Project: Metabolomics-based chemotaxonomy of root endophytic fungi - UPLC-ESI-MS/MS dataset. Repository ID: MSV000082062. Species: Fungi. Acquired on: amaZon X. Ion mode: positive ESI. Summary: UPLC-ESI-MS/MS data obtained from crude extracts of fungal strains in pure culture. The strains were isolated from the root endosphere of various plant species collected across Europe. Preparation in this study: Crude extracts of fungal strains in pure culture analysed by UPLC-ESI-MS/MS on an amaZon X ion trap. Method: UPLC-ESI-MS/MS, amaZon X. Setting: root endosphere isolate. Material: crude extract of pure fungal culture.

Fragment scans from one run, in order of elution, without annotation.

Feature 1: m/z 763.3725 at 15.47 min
| m/z | rel. int. |
|---|---|
| 396.053 | 15 |
| 396.931 | 14 |
| 412.804 | 10 |
| 413.155 | 20 |
| 414.152 | 22 |
| 433.116 | 8 |
| 468.023 | 13 |
| 504.272 | 8 |
| 505.365 | 14 |
| 529.153 | 87 |
| 530.162 | 90 |
| 531.352 | 22 |
| 546.985 | 12 |
| 547.201 | 63 |
| 548.270 | 70 |
| 549.214 | 28 |
| 589.462 | 9 |
| 601.398 | 7 |
| 621.342 | 12 |
| 643.457 | 25 |
| 644.648 | 20 |
| 662.742 | 13 |
| 664.490 | 15 |
| 680.348 | 9 |
| 681.308 | 89 |
| 682.021 | 80 |
| 682.352 | 100 |
| 683.391 | 32 |
| 684.368 | 26 |
| 685.334 | 18 |
| 705.524 | 20 |
| 716.399 | 10 |
| 743.491 | 12 |
| 760.085 | 19 |
| 760.897 | 27 |
| 761.090 | 7 |

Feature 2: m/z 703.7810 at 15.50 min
| m/z | rel. int. |
|---|---|
| 193.053 | 11 |
| 220.927 | 8 |
| 232.090 | 18 |
| 348.928 | 15 |
| 350.054 | 23 |
| 350.835 | 15 |
| 353.084 | 20 |
| 362.272 | 31 |
| 388.898 | 93 |
| 390.051 | 11 |
| 397.053 | 19 |
| 418.995 | 37 |
| 420.053 | 18 |
| 420.835 | 11 |
| 447.146 | 8 |
| 462.491 | 12 |
| 531.209 | 7 |
| 543.240 | 10 |
| 557.334 | 15 |
| 558.302 | 9 |
| 569.234 | 25 |
| 569.531 | 16 |
| 570.241 | 19 |
| 571.272 | 16 |
| 573.423 | 32 |
| 577.116 | 29 |
| 578.154 | 13 |
| 600.147 | 22 |
| 631.584 | 19 |
| 673.395 | 10 |
| 674.273 | 39 |
| 682.146 | 39 |
| 684.372 | 12 |
| 685.152 | 100 |
| 685.507 | 9 |
| 687.344 | 35 |

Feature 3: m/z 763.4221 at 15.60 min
| m/z | rel. int. |
|---|---|
| 218.991 | 11 |
| 389.053 | 11 |
| 469.021 | 5 |
| 481.116 | 11 |
| 503.114 | 6 |
| 505.211 | 6 |
| 509.366 | 21 |
| 530.303 | 7 |
| 547.053 | 11 |
| 601.210 | 18 |
| 621.394 | 32 |
| 622.303 | 21 |
| 634.804 | 16 |
| 637.083 | 5 |
| 639.474 | 12 |
| 644.365 | 31 |
| 677.522 | 17 |
| 682.140 | 23 |
| 682.437 | 100 |
| 683.432 | 30 |
| 694.553 | 8 |
| 695.460 | 17 |
| 700.209 | 6 |
| 711.677 | 8 |
| 718.398 | 11 |
| 719.424 | 15 |
| 720.404 | 15 |
| 721.366 | 23 |
| 735.241 | 11 |
| 743.460 | 9 |
| 747.397 | 18 |
| 761.373 | 11 |

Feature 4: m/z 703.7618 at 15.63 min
| m/z | rel. int. |
|---|---|
| 195.178 | 14 |
| 235.959 | 13 |
| 283.053 | 20 |
| 301.053 | 6 |
| 349.960 | 21 |
| 405.053 | 11 |
| 406.959 | 10 |
| 417.959 | 9 |
| 418.959 | 16 |
| 423.115 | 6 |
| 451.053 | 12 |
| 451.247 | 5 |
| 477.084 | 6 |
| 505.108 | 6 |
| 510.021 | 6 |
| 530.177 | 5 |
| 532.272 | 9 |
| 569.390 | 13 |
| 570.366 | 13 |
| 573.271 | 5 |
| 575.022 | 13 |
| 577.149 | 14 |
| 579.054 | 10 |
| 615.365 | 6 |
| 621.344 | 100 |
| 622.304 | 34 |
| 623.325 | 68 |
| 655.428 | 15 |
| 666.525 | 4 |
| 686.553 | 12 |

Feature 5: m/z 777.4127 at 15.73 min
| m/z | rel. int. |
|---|---|
| 311.241 | 54 |
| 338.179 | 55 |
| 354.048 | 11 |
| 363.085 | 45 |
| 365.989 | 13 |
| 439.799 | 5 |
| 458.115 | 75 |
| 548.366 | 79 |
| 575.491 | 44 |
| 587.365 | 38 |
| 604.551 | 17 |
| 612.303 | 39 |
| 643.303 | 34 |
| 651.486 | 9 |
| 659.553 | 38 |
| 662.061 | 83 |
| 693.529 | 26 |
| 694.241 | 35 |
| 695.364 | 87 |
| 696.021 | 28 |
| 696.324 | 74 |
| 708.238 | 8 |
| 716.543 | 23 |
| 719.236 | 8 |
| 748.460 | 100 |

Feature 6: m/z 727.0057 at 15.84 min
| m/z | rel. int. |
|---|---|
| 543.091 | 8 |
| 561.221 | 11 |
| 562.203 | 8 |
| 563.067 | 4 |
| 641.242 | 5 |
| 662.865 | 4 |
| 663.564 | 6 |
| 680.867 | 5 |
| 681.324 | 100 |
| 682.363 | 43 |
| 683.555 | 5 |

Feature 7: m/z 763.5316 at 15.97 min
| m/z | rel. int. |
|---|---|
| 235.929 | 5 |
| 403.443 | 4 |
| 408.990 | 5 |
| 482.294 | 5 |
| 484.241 | 6 |
| 500.359 | 13 |
| 505.147 | 6 |
| 508.210 | 7 |
| 575.772 | 10 |
| 633.450 | 6 |
| 681.206 | 30 |
| 681.867 | 12 |
| 682.242 | 100 |
| 682.470 | 24 |
| 683.124 | 9 |
| 683.336 | 13 |
| 704.428 | 5 |
| 719.468 | 8 |
| 725.397 | 4 |
| 743.584 | 9 |

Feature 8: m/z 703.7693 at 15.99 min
| m/z | rel. int. |
|---|---|
| 283.241 | 61 |
| 295.052 | 13 |
| 349.983 | 77 |
| 360.928 | 14 |
| 379.272 | 44 |
| 382.085 | 57 |
| 396.241 | 31 |
| 417.115 | 16 |
| 418.947 | 29 |
| 431.084 | 34 |
| 445.111 | 4 |
| 545.179 | 15 |
| 569.444 | 100 |
| 570.235 | 47 |
| 577.461 | 12 |
| 617.616 | 45 |
| 620.272 | 14 |
| 621.150 | 37 |
| 621.348 | 11 |
| 622.418 | 39 |
| 623.139 | 31 |
| 665.704 | 6 |
| 666.177 | 12 |
| 666.411 | 45 |
| 671.334 | 33 |
| 673.053 | 24 |
| 686.428 | 14 |

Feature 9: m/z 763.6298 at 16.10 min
| m/z | rel. int. |
|---|---|
| 236.083 | 12 |
| 328.022 | 21 |
| 358.304 | 9 |
| 361.178 | 14 |
| 376.084 | 9 |
| 437.991 | 15 |
| 480.164 | 64 |
| 482.228 | 100 |
| 483.084 | 9 |
| 484.194 | 23 |
| 489.116 | 24 |
| 498.241 | 41 |
| 500.224 | 43 |
| 501.022 | 9 |
| 501.368 | 17 |
| 503.146 | 11 |
| 545.396 | 4 |
| 575.334 | 7 |
| 578.303 | 11 |
| 613.678 | 13 |
| 621.401 | 31 |
| 634.866 | 14 |
| 677.455 | 25 |
| 680.258 | 16 |
| 681.153 | 17 |
| 681.683 | 8 |
| 682.323 | 39 |
| 683.259 | 40 |
| 685.366 | 7 |
| 717.534 | 8 |
| 718.397 | 23 |
| 719.396 | 4 |
| 740.429 | 15 |
| 743.462 | 7 |
| 745.429 | 5 |
| 746.147 | 12 |

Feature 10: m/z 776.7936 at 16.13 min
| m/z | rel. int. |
|---|---|
| 315.920 | 12 |
| 346.071 | 10 |
| 347.168 | 12 |
| 399.122 | 6 |
| 434.061 | 4 |
| 453.960 | 6 |
| 462.928 | 5 |
| 478.035 | 8 |
| 479.084 | 5 |
| 496.136 | 100 |
| 497.161 | 28 |
| 506.095 | 24 |
| 507.326 | 6 |
| 519.231 | 14 |
| 524.201 | 20 |
| 525.195 | 6 |
| 578.255 | 13 |
| 579.164 | 5 |
| 596.532 | 50 |
| 614.486 | 37 |
| 615.438 | 12 |
| 616.498 | 11 |
| 634.710 | 6 |
| 692.723 | 5 |
| 740.428 | 8 |
| 756.491 | 6 |
| 758.565 | 99 |
| 759.573 | 32 |
| 760.494 | 7 |

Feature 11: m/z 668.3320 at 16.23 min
| m/z | rel. int. |
|---|---|
| 586.333 | 82 |
| 587.330 | 100 |
| 588.301 | 19 |

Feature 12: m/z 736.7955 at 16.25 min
| m/z | rel. int. |
|---|---|
| 235.994 | 13 |
| 456.164 | 66 |
| 457.134 | 19 |
| 474.174 | 31 |
| 475.226 | 5 |
| 480.211 | 48 |
| 481.078 | 5 |
| 498.208 | 12 |
| 499.189 | 5 |
| 538.299 | 7 |
| 556.341 | 8 |
| 574.492 | 6 |
| 615.425 | 7 |
| 616.247 | 6 |
| 654.284 | 100 |
| 655.274 | 11 |
| 676.497 | 5 |

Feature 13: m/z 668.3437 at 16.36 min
| m/z | rel. int. |
|---|---|
| 184.897 | 22 |
| 257.147 | 23 |
| 331.087 | 6 |
| 333.960 | 12 |
| 352.060 | 10 |
| 354.213 | 55 |
| 354.928 | 11 |
| 360.022 | 7 |
| 380.459 | 8 |
| 392.022 | 13 |
| 404.161 | 5 |
| 405.241 | 12 |
| 414.115 | 6 |
| 414.935 | 6 |
| 418.912 | 16 |
| 425.022 | 8 |
| 431.992 | 25 |
| 432.275 | 11 |
| 434.999 | 10 |
| 438.053 | 13 |
| 442.991 | 27 |
| 456.290 | 12 |
| 514.302 | 7 |
| 526.428 | 9 |
| 566.556 | 5 |
| 582.117 | 33 |
| 586.398 | 11 |
| 587.348 | 100 |
| 588.276 | 27 |
| 598.148 | 7 |
| 604.490 | 8 |
| 633.711 | 9 |
| 648.273 | 8 |
| 649.470 | 9 |
| 650.360 | 8 |
| 651.522 | 10 |

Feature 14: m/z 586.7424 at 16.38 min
| m/z | rel. int. |
|---|---|
| 175.147 | 8 |
| 194.052 | 6 |
| 377.991 | 28 |
| 379.335 | 20 |
| 433.491 | 14 |
| 445.147 | 14 |
| 460.021 | 6 |
| 474.134 | 100 |
| 475.115 | 14 |
| 502.960 | 6 |
| 530.173 | 60 |
| 530.327 | 26 |
| 531.259 | 22 |

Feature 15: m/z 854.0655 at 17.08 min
| m/z | rel. int. |
|---|---|
| 547.384 | 4 |
| 549.366 | 4 |
| 551.266 | 5 |
| 570.224 | 7 |
| 571.241 | 7 |
| 573.420 | 19 |
| 574.423 | 5 |
| 575.291 | 5 |
| 575.481 | 5 |
| 597.382 | 100 |
| 598.388 | 26 |
| 599.462 | 10 |
| 732.553 | 4 |

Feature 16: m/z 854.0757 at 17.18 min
| m/z | rel. int. |
|---|---|
| 303.148 | 9 |
| 345.085 | 6 |
| 453.022 | 5 |
| 461.147 | 10 |
| 479.713 | 5 |
| 489.086 | 7 |
| 501.243 | 11 |
| 522.365 | 5 |
| 543.240 | 11 |
| 547.212 | 6 |
| 565.397 | 11 |
| 569.450 | 9 |
| 570.142 | 9 |
| 571.320 | 16 |
| 573.400 | 16 |
| 575.359 | 55 |
| 596.554 | 8 |
| 597.406 | 100 |
| 598.407 | 24 |
| 599.245 | 6 |
| 599.469 | 27 |
| 644.553 | 9 |
| 729.521 | 6 |
| 756.526 | 10 |
| 769.022 | 6 |
| 769.665 | 14 |
| 773.240 | 6 |
| 773.464 | 7 |
| 794.741 | 6 |
| 811.553 | 6 |
| 812.320 | 12 |
| 822.461 | 5 |
| 829.493 | 7 |
| 835.597 | 6 |
| 836.890 | 6 |
| 850.741 | 7 |
